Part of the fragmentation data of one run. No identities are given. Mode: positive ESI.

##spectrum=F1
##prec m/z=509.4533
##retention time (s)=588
#M/Z;abundance
139.1153;1
226.2540;1
256.3004;1
267.2697;1
282.2918;1
341.2625;2
342.2664;2
356.3855;5
357.3892;1
509.4531;100
$$$$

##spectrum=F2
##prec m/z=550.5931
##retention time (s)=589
#M/Z;abundance
147.1198;2
284.3349;4
296.3291;3
298.3141;3
324.3644;3
340.3933;2
341.2653;2
356.3841;3
534.6027;3
550.5886;100
$$$$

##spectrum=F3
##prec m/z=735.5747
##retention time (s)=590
#M/Z;abundance
109.1055;5
113.1057;6
184.0739;38
185.0782;6
236.1501;15
474.3787;16
478.2621;5
478.3827;5
591.5299;5
735.5723;100
$$$$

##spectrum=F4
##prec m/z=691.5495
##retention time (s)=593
#M/Z;abundance
107.0907;3
159.0789;2
159.1140;2
227.1257;1
393.3021;2
524.3512;1
691.5455;100
$$$$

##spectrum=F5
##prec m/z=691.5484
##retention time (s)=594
#M/Z;abundance
130.1603;2
148.1204;1
196.0073;2
291.0789;2
291.1909;1
309.2807;2
328.3604;2
617.3687;1
689.4464;2
691.5485;100
$$$$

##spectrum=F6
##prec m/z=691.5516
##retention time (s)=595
#M/Z;abundance
121.1092;7
149.1371;6
177.1267;8
191.0758;6
208.2011;11
269.2483;11
356.3870;6
435.2728;7
445.3672;6
691.5486;100
$$$$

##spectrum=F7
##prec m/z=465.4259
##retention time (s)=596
#M/Z;abundance
183.1780;2
198.2207;2
212.2299;3
300.3258;3
317.2121;2
340.3835;2
354.4228;2
462.1987;2
463.4216;2
465.4255;100
$$$$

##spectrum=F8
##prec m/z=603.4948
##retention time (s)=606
#M/Z;abundance
153.1334;1
207.1041;1
298.3568;1
349.1928;3
601.2590;1
601.4822;60
603.4947;100
$$$$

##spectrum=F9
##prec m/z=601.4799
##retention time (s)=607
#M/Z;abundance
160.1223;2
177.0687;2
181.0847;1
206.0476;1
233.0845;1
248.1421;1
349.1962;4
542.0446;2
547.4157;1
601.4808;100
$$$$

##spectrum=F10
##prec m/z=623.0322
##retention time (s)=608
#M/Z;abundance
393.9684;34
413.9785;17
415.9750;25
455.9880;28
475.9922;24
477.9939;45
540.0053;93
541.0070;21
620.7002;43
623.0309;100
$$$$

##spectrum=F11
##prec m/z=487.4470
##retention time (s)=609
#M/Z;abundance
138.1309;9
212.1278;6
444.4214;8
484.4882;7
487.4477;100
$$$$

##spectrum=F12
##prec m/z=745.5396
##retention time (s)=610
#M/Z;abundance
184.0739;12
265.2526;12
335.2194;19
433.3057;100
434.3080;21
492.3170;14
505.3260;18
603.5306;42
604.5380;20
657.4502;13
$$$$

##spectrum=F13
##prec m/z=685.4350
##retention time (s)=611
#M/Z;abundance
685.4344;100
$$$$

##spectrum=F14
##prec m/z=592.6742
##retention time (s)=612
#M/Z;abundance
109.0680;1
242.2793;1
284.3345;1
312.1389;1
324.3303;1
549.4316;1
590.4257;2
590.5276;1
590.6560;3
592.6730;100
$$$$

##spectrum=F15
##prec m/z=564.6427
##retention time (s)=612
#M/Z;abundance
282.2757;2
284.3376;2
312.3629;2
338.3710;1
561.4099;2
561.4705;2
562.6265;3
564.6416;100
$$$$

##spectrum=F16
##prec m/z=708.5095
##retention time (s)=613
#M/Z;abundance
439.2011;20
495.2627;94
496.2663;31
551.3253;100
552.3284;34
607.3875;73
608.3892;27
609.3937;10
663.4505;42
664.4528;20
$$$$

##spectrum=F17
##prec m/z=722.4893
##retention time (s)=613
#M/Z;abundance
439.2016;12
495.2626;62
496.2683;17
551.3254;58
552.3295;23
607.3883;50
608.3919;17
663.4521;18
664.4558;9
685.4340;100
$$$$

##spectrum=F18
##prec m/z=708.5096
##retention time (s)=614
#M/Z;abundance
439.2018;16
495.2625;100
496.2671;31
551.3265;98
552.3282;37
607.3878;91
608.3916;37
609.3939;7
663.4509;51
664.4534;25
$$$$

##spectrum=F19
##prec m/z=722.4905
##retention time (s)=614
#M/Z;abundance
439.2025;11
495.2624;49
496.2661;17
551.3267;47
552.3287;18
607.3877;36
608.3903;14
663.4508;16
664.4567;9
685.4326;100
$$$$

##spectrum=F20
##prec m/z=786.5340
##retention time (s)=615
#M/Z;abundance
123.0955;19
124.0898;100
125.0881;18
184.0734;45
495.2614;27
496.2655;9
551.3239;22
607.3887;25
608.3906;13
663.4526;10
$$$$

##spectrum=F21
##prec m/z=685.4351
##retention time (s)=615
#M/Z;abundance
685.4357;100
$$$$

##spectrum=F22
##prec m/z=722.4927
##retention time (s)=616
#M/Z;abundance
439.2011;7
495.2646;24
496.2673;8
551.3265;25
552.3304;8
607.3909;17
608.3918;7
663.4520;8
685.4348;100
686.4375;8
$$$$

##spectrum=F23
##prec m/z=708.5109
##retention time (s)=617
#M/Z;abundance
439.2016;20
495.2654;100
496.2686;30
551.3279;94
552.3326;36
553.3343;7
607.3907;74
608.3950;28
663.4543;38
664.4584;17
$$$$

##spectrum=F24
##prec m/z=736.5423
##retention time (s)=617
#M/Z;abundance
184.0767;100
185.0822;48
309.2722;27
317.2185;17
474.3822;73
477.3384;27
498.3834;26
499.3830;26
733.5812;17
734.5784;23
$$$$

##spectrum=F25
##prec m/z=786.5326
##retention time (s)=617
#M/Z;abundance
122.1042;3
123.0940;6
124.0906;96
125.0929;16
184.0750;100
185.0798;6
495.2665;5
551.3245;7
607.3908;5
608.3818;3
$$$$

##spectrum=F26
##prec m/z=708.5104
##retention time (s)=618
#M/Z;abundance
439.2009;18
495.2644;99
496.2673;32
551.3259;100
552.3302;36
607.3903;73
608.3943;31
609.3950;7
663.4508;38
664.4561;18
$$$$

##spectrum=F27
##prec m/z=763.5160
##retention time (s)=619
#M/Z;abundance
101.0767;100
102.0799;10
102.1331;41
103.1356;5
164.0092;14
184.0747;68
185.0794;20
608.4014;4
625.5004;8
723.4977;6
$$$$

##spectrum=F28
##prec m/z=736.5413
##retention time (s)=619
#M/Z;abundance
184.0765;100
236.1437;35
283.2569;31
309.2828;63
369.2838;32
474.3718;57
600.5662;31
607.3947;57
734.4582;32
734.5773;68
$$$$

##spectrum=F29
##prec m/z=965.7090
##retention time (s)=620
#M/Z;abundance
525.3526;44
669.4637;30
685.4672;36
686.4781;29
725.4962;100
726.4956;31
749.4999;78
819.5670;45
837.5803;76
838.5965;54
$$$$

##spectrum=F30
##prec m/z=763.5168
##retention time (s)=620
#M/Z;abundance
101.0761;75
102.1321;25
164.0118;25
184.0749;100
185.0778;9
335.2238;9
603.5197;14
625.5212;21
761.6154;8
763.5065;8
$$$$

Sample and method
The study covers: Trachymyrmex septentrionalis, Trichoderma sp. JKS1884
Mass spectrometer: maXis
This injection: material: fungus garden; time: day 4; extract: dichloromethane:methanol 2:1; treatment: PBS control
Study: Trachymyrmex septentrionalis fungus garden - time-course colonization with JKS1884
